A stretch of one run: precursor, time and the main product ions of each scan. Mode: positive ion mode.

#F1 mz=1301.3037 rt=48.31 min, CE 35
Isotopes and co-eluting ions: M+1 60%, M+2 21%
865.539 = 100; 451.391 = 55

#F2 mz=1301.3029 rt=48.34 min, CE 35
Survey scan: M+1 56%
1019.764 = 100; 1073.704 = 72
810.122 = 52

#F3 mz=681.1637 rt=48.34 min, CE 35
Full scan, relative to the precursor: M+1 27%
302.097 = 100; 301.127 = 99
550.192 = 74; 549.338 = 26
551.258 = 19; 303.208 = 17
596.130 = 13; 286.143 = 11
287.088 = 10; 464.154 = 7
506.135 = 5; 597.233 = 4
463.293 = 3; 505.349 = 3
258.039 = 2; 259.162 = 2
434.347 = 2; 465.189 = 2
288.213 = 2; 638.195 = 2

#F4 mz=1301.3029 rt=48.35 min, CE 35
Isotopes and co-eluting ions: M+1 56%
1214.608 = 100; 809.294 = 18

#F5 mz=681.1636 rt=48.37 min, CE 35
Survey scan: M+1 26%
301.131 = 100; 302.138 = 96
550.195 = 64; 549.365 = 27
303.233 = 21; 551.199 = 19
596.169 = 12; 286.067 = 12
287.143 = 11; 506.189 = 6
464.105 = 4; 597.156 = 4
258.156 = 3; 259.134 = 3
463.079 = 3; 465.232 = 2
664.229 = 2; 595.258 = 2
532.198 = 2

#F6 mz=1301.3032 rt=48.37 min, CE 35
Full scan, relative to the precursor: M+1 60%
1123.680 = 100; 1256.884 = 28

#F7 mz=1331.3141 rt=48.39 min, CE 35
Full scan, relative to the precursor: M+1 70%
1300.338 = 100; 1046.631 = 78
1284.235 = 62; 1124.041 = 57
1276.935 = 52; 766.238 = 48
1295.271 = 46; 1270.638 = 41
1314.780 = 24

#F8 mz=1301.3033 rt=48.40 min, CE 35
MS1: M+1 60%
1241.308 = 100; 841.568 = 29
1184.480 = 24; 1007.649 = 21
624.578 = 19; 897.713 = 13

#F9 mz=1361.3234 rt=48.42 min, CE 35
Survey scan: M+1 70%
1275.285 = 100; 1308.676 = 85
1192.126 = 30

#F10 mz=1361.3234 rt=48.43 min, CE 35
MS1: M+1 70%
1343.807 = 100; 607.391 = 61
516.326 = 50; 1185.484 = 45
712.557 = 22; 959.620 = 21

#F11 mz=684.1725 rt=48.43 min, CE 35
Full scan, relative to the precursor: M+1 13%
301.173 = 100; 551.234 = 81
302.150 = 76; 303.125 = 74
550.313 = 28; 597.198 = 15
552.151 = 14; 549.207 = 13
286.132 = 11; 304.228 = 8
465.220 = 8; 507.247 = 7
287.101 = 7; 288.091 = 6
596.393 = 5; 464.305 = 4
639.161 = 4; 258.140 = 4
463.165 = 3; 259.164 = 3
665.298 = 3; 506.142 = 2
435.302 = 2; 598.150 = 2

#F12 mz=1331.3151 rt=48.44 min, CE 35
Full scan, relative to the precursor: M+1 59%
1288.630 = 100

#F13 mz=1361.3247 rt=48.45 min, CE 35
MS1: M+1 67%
615.185 = 100; 621.392 = 44

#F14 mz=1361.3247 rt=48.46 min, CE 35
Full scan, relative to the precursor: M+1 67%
1091.909 = 100; 1299.581 = 90
1012.139 = 47

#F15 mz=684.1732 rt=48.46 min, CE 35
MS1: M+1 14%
301.129 = 100; 302.164 = 88
551.188 = 77; 303.083 = 73
550.328 = 30; 552.309 = 19
597.159 = 13; 549.189 = 13
304.117 = 10; 286.054 = 10
287.096 = 7; 507.218 = 6
465.182 = 5; 288.161 = 5
506.459 = 4; 435.293 = 3
598.276 = 3; 464.125 = 3
258.169 = 3; 639.216 = 3
259.081 = 3; 505.240 = 2
533.255 = 2; 596.206 = 2
508.146 = 2

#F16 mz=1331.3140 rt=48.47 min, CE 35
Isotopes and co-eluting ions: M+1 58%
1230.883 = 100; 1303.801 = 72
1202.723 = 30; 788.920 = 15

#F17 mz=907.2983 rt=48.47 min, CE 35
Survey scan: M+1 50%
888.901 = 100; 889.688 = 55
742.244 = 49; 831.784 = 41
271.108 = 32; 616.442 = 32
857.654 = 29; 876.446 = 28
816.289 = 25; 874.447 = 25
894.434 = 23; 715.170 = 21
313.059 = 21; 895.367 = 21
393.212 = 19; 845.268 = 19
345.289 = 18; 863.448 = 18
503.223 = 18; 786.589 = 17
777.716 = 16; 739.534 = 15
745.305 = 14; 750.024 = 14
870.783 = 12; 843.062 = 12
877.781 = 12; 582.405 = 12

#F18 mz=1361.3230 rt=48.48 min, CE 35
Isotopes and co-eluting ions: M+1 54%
1343.998 = 100; 1275.507 = 61
1025.247 = 49; 1297.300 = 49
1328.250 = 43; 1198.455 = 29
912.098 = 29; 1344.682 = 23
1024.482 = 23; 584.356 = 17
585.049 = 11

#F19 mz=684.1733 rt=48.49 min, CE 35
301.123 = 100; 302.152 = 83
551.204 = 83; 303.105 = 75
550.177 = 26; 552.252 = 23
304.184 = 14; 597.150 = 12
549.177 = 9; 286.064 = 9
288.109 = 8; 287.102 = 6
507.181 = 5; 465.215 = 5
257.986 = 5; 598.288 = 4
639.163 = 3; 665.259 = 3
464.161 = 3; 596.308 = 3
508.153 = 2; 533.373 = 2
259.040 = 2

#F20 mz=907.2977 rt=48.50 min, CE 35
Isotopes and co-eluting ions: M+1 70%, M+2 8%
889.403 = 100; 777.353 = 62
888.549 = 45; 876.487 = 38
895.434 = 32; 776.533 = 25
814.388 = 25; 874.432 = 24
742.524 = 23; 429.054 = 22
845.326 = 22; 858.291 = 20
880.297 = 18; 430.360 = 18
759.323 = 17; 860.768 = 15
433.099 = 15; 681.451 = 14
810.536 = 13; 503.310 = 11
853.325 = 11; 683.027 = 10
864.539 = 10; 309.325 = 10
271.207 = 10; 604.590 = 10
649.514 = 9; 325.196 = 9

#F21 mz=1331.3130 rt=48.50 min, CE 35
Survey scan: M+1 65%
1238.627 = 100; 1178.123 = 60
1257.833 = 35; 847.581 = 30
973.533 = 23; 1186.703 = 21

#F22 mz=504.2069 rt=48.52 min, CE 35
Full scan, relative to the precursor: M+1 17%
320.914 = 100; 338.879 = 85
486.379 = 38; 149.117 = 24
163.007 = 21; 320.235 = 19
439.380 = 15; 311.096 = 10
191.162 = 9; 233.089 = 8
145.058 = 7; 487.314 = 6
302.869 = 6; 284.781 = 4
337.726 = 4; 328.283 = 3
289.146 = 3; 360.920 = 3
307.178 = 3; 466.232 = 3
485.163 = 3; 421.456 = 2
440.258 = 2; 430.666 = 2
357.203 = 2; 275.137 = 2
159.059 = 2; 412.811 = 2

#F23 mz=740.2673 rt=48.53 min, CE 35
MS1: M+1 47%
722.286 = 100; 578.274 = 66
577.353 = 61; 315.179 = 58
668.125 = 40; 721.368 = 27
550.593 = 26; 433.392 = 22
675.087 = 20; 619.339 = 19
488.111 = 18; 610.263 = 18
410.453 = 17; 454.150 = 16
611.271 = 16; 401.360 = 16
379.357 = 14; 576.314 = 14
704.511 = 14; 724.576 = 11
564.375 = 11; 654.642 = 11
723.595 = 10; 479.305 = 10
584.579 = 10; 274.074 = 9
575.530 = 9; 485.451 = 9

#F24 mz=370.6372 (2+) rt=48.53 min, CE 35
361.974 = 100; 467.268 = 96
466.202 = 89; 274.128 = 36
144.985 = 33; 339.339 = 27
611.369 = 26; 275.195 = 25
283.689 = 15; 362.755 = 13
130.040 = 13; 431.180 = 12
449.218 = 11; 201.072 = 10
173.116 = 10; 468.362 = 9
353.264 = 7; 612.444 = 7
297.088 = 7; 306.245 = 6
333.284 = 5; 352.379 = 5
330.293 = 5; 285.502 = 4
312.068 = 4; 257.156 = 4
278.903 = 4; 593.452 = 3

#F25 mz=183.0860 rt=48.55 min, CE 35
165.059 = 100; 146.966 = 53
129.020 = 12; 99.116 = 3
69.014 = 3; 166.014 = 3
111.056 = 3

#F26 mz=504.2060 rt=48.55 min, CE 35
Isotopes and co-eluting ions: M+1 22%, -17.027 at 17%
321.040 = 100; 339.029 = 82
149.163 = 44; 320.346 = 29
486.843 = 22; 162.906 = 21
486.217 = 21; 439.316 = 20
233.239 = 11; 145.018 = 11
338.304 = 11; 302.948 = 10
293.016 = 8; 191.178 = 8
327.736 = 8; 310.909 = 7
356.215 = 6; 159.000 = 5
325.266 = 5; 430.490 = 4
487.864 = 4; 307.151 = 3
468.255 = 3; 469.172 = 2
494.916 = 2; 337.148 = 2

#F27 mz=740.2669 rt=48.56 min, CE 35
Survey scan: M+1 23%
722.615 = 100; 577.384 = 93
721.955 = 79; 593.306 = 57
596.263 = 49; 610.274 = 34
578.627 = 33; 316.221 = 27
548.303 = 25; 576.523 = 25
302.349 = 25; 402.181 = 25
564.157 = 24; 315.057 = 23
608.311 = 23; 623.665 = 19
544.401 = 19; 434.222 = 19
486.678 = 19; 611.243 = 18
559.635 = 17; 675.392 = 15
630.671 = 14; 619.303 = 14
704.402 = 13; 359.820 = 12
255.000 = 12; 560.422 = 11

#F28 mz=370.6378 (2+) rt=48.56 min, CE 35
361.947 = 100; 467.229 = 88
466.222 = 85; 145.073 = 32
275.139 = 30; 274.076 = 30
611.383 = 26; 339.284 = 25
362.813 = 13; 468.256 = 13
201.051 = 11; 431.121 = 10
129.915 = 10; 283.588 = 9
173.063 = 9; 449.294 = 8
330.133 = 8; 612.433 = 7
353.059 = 7; 333.197 = 6
284.216 = 6; 306.128 = 6
297.286 = 5; 347.648 = 4
352.204 = 4; 593.377 = 4
257.109 = 4; 448.227 = 4

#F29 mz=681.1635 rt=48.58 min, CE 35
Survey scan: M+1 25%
301.123 = 100; 549.246 = 49
286.156 = 8; 595.236 = 7
463.188 = 5; 505.217 = 4
258.091 = 2; 433.116 = 2

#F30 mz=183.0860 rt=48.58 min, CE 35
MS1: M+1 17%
164.987 = 100; 146.962 = 60
129.033 = 12; 68.964 = 4
98.951 = 3; 166.100 = 3
111.012 = 3

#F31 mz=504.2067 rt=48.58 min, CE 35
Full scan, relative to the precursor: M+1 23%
320.824 = 100; 338.972 = 64
486.529 = 33; 149.094 = 28
162.938 = 22; 191.061 = 8
145.043 = 8; 310.864 = 7
356.240 = 6; 487.315 = 5
303.320 = 5; 430.844 = 5
439.271 = 4; 430.137 = 4
328.184 = 3; 325.362 = 3
485.390 = 3; 167.132 = 3
466.382 = 2; 440.007 = 2
482.724 = 2; 284.894 = 2

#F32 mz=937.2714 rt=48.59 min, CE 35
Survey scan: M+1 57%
918.675 = 100; 560.664 = 84
901.246 = 82; 689.531 = 73
719.496 = 65; 271.086 = 64
886.165 = 60; 893.716 = 59
491.228 = 59; 655.455 = 54
736.291 = 50; 899.263 = 49
878.162 = 48; 468.522 = 43
627.449 = 42; 270.220 = 41
804.411 = 38; 443.314 = 36
791.646 = 34; 717.312 = 33
874.181 = 32; 824.258 = 32
513.170 = 31; 775.334 = 30
594.947 = 29; 678.232 = 29
808.381 = 28; 606.847 = 27

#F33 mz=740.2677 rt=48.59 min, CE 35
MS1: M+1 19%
722.472 = 100; 596.419 = 53
577.315 = 50; 611.481 = 43
578.377 = 35; 433.205 = 31
606.750 = 30; 636.544 = 29
315.983 = 27; 674.876 = 26
271.938 = 25; 721.378 = 25
610.426 = 22; 466.172 = 22
653.530 = 21; 566.375 = 19
467.538 = 18; 383.172 = 17
704.442 = 17; 614.126 = 17
315.289 = 16; 593.508 = 16
521.290 = 15; 540.464 = 15
258.312 = 12; 334.055 = 12
694.122 = 12; 663.935 = 12

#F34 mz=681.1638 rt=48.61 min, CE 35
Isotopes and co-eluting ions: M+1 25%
301.127 = 100; 549.162 = 51
286.118 = 9; 595.168 = 6
463.203 = 4; 505.248 = 3
258.056 = 3

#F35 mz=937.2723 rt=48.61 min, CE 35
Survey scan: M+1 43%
918.524 = 100; 900.883 = 60
880.802 = 34; 561.280 = 33
588.676 = 21; 792.571 = 21
565.572 = 20; 623.403 = 20
757.431 = 20; 720.265 = 18
553.040 = 17; 628.386 = 16
874.447 = 15; 307.289 = 15
423.150 = 15; 461.136 = 14
330.356 = 14; 775.448 = 14
515.511 = 14; 405.160 = 13
791.491 = 13; 653.146 = 11
450.185 = 11; 790.421 = 11
513.474 = 10; 334.056 = 9
893.451 = 9; 613.540 = 9

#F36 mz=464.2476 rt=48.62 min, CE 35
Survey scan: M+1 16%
302.159 = 100; 301.094 = 49
267.100 = 35; 446.421 = 22
295.056 = 16; 259.014 = 16
285.222 = 14; 231.200 = 10
400.197 = 10; 428.955 = 10
145.023 = 8; 445.672 = 7
249.153 = 7; 403.498 = 6
237.087 = 5; 284.357 = 5
159.093 = 4; 177.150 = 4
454.996 = 4; 362.667 = 4
419.414 = 4; 426.484 = 4
135.029 = 4; 139.146 = 3
161.091 = 3; 169.102 = 3
297.008 = 3; 307.736 = 3

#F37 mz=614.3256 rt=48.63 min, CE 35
595.349 = 100; 596.280 = 84
467.239 = 80; 549.055 = 69
485.240 = 36; 430.522 = 32
597.120 = 30; 550.523 = 29
540.364 = 22; 433.728 = 20
341.404 = 19; 451.367 = 18
578.386 = 17; 415.385 = 16
554.522 = 15; 500.419 = 15
555.487 = 14; 482.056 = 14
516.202 = 13; 545.153 = 12
449.339 = 12; 438.987 = 12
319.290 = 12; 321.046 = 11
356.115 = 11; 440.050 = 11
508.332 = 11; 333.234 = 11

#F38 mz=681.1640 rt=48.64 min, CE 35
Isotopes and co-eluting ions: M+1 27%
301.082 = 100; 549.169 = 51
286.183 = 10; 595.203 = 5
463.247 = 5; 505.211 = 3
258.111 = 2; 433.294 = 2

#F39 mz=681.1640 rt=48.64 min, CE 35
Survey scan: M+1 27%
301.083 = 100; 549.188 = 50
302.141 = 19; 550.170 = 16
286.068 = 10; 595.110 = 6
463.157 = 5; 505.220 = 4
258.192 = 3; 596.268 = 2

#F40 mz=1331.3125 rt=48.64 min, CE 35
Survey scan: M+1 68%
1312.899 = 100; 1212.964 = 43
1209.438 = 36; 1286.219 = 34
988.454 = 27; 994.616 = 25
1296.332 = 17; 1248.995 = 13
1020.427 = 8

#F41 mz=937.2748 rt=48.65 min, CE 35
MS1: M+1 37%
487.374 = 100; 871.459 = 78
918.592 = 74; 760.457 = 72
844.303 = 63; 808.213 = 62
883.286 = 54; 706.175 = 54
805.364 = 51; 675.996 = 47
905.205 = 46; 917.942 = 45
502.131 = 42; 891.969 = 42
559.330 = 41; 819.471 = 41
653.209 = 34; 870.715 = 34
593.329 = 32; 599.367 = 29
738.322 = 28; 515.455 = 28
616.567 = 27; 447.279 = 24
465.419 = 20; 517.110 = 20
397.117 = 19; 556.520 = 18

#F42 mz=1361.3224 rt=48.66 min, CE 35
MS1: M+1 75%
1195.445 = 100; 1148.902 = 56
1080.205 = 30; 1269.387 = 22

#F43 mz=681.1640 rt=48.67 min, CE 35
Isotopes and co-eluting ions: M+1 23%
301.140 = 100; 549.162 = 52
302.218 = 18; 550.255 = 14
286.096 = 9; 595.133 = 6
463.071 = 4; 505.179 = 3
258.151 = 3; 596.228 = 2
433.290 = 2

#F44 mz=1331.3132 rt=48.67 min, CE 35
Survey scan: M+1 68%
747.814 = 100; 1146.989 = 78
1313.730 = 72; 1302.871 = 37
1085.720 = 13

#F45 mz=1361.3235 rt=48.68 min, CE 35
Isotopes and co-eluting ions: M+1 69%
1222.503 = 100; 623.690 = 56
1270.018 = 21; 735.197 = 21
847.525 = 16; 611.370 = 6

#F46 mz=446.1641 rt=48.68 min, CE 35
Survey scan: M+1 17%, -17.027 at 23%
205.036 = 100; 437.271 = 90
247.078 = 72; 393.022 = 64
289.104 = 61; 181.048 = 59
372.727 = 28; 375.138 = 23
436.349 = 20; 428.362 = 20
380.800 = 19; 371.845 = 13
189.040 = 11; 266.073 = 11
308.102 = 11; 271.120 = 10
363.924 = 9; 248.082 = 8
193.063 = 7; 429.100 = 7
381.763 = 7; 179.048 = 6
231.085 = 6; 153.094 = 6
411.134 = 6; 172.983 = 6
145.017 = 6; 307.146 = 6

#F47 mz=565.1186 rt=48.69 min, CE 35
317.183 = 100; 271.163 = 65
433.166 = 33; 547.327 = 6
359.213 = 3

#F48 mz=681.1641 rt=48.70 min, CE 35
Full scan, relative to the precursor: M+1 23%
301.122 = 100; 549.205 = 52
302.113 = 16; 550.191 = 13
286.130 = 9; 595.154 = 6
463.112 = 4; 505.150 = 4
258.031 = 3; 433.239 = 2

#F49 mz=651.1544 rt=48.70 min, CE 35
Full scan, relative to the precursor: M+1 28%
271.093 = 100; 519.192 = 61
565.200 = 5; 433.164 = 5
475.285 = 3

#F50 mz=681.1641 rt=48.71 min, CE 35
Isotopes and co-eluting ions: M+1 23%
302.113 = 100; 301.159 = 94
550.185 = 76; 549.352 = 26
551.247 = 18; 303.154 = 15
286.136 = 9; 287.088 = 9
596.162 = 9; 464.175 = 7
506.089 = 5; 463.116 = 3
259.128 = 3; 258.066 = 3
597.223 = 3; 434.219 = 3
664.132 = 2; 595.289 = 2

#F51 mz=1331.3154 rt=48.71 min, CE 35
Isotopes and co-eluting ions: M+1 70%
1315.317 = 100; 1133.193 = 69
969.571 = 52; 1127.062 = 44
1248.300 = 38; 571.444 = 13

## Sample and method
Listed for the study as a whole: Petroselinum crispum, blank sample
Instrument: LTQ-FT (Thermo Fisher Scientific)
Sample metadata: cultivar: Paramount; organism: Petroselinum crispum; treatment: cultivation shelf grown; tissue: root
Project: LC-MS analysis of parsley
Accession: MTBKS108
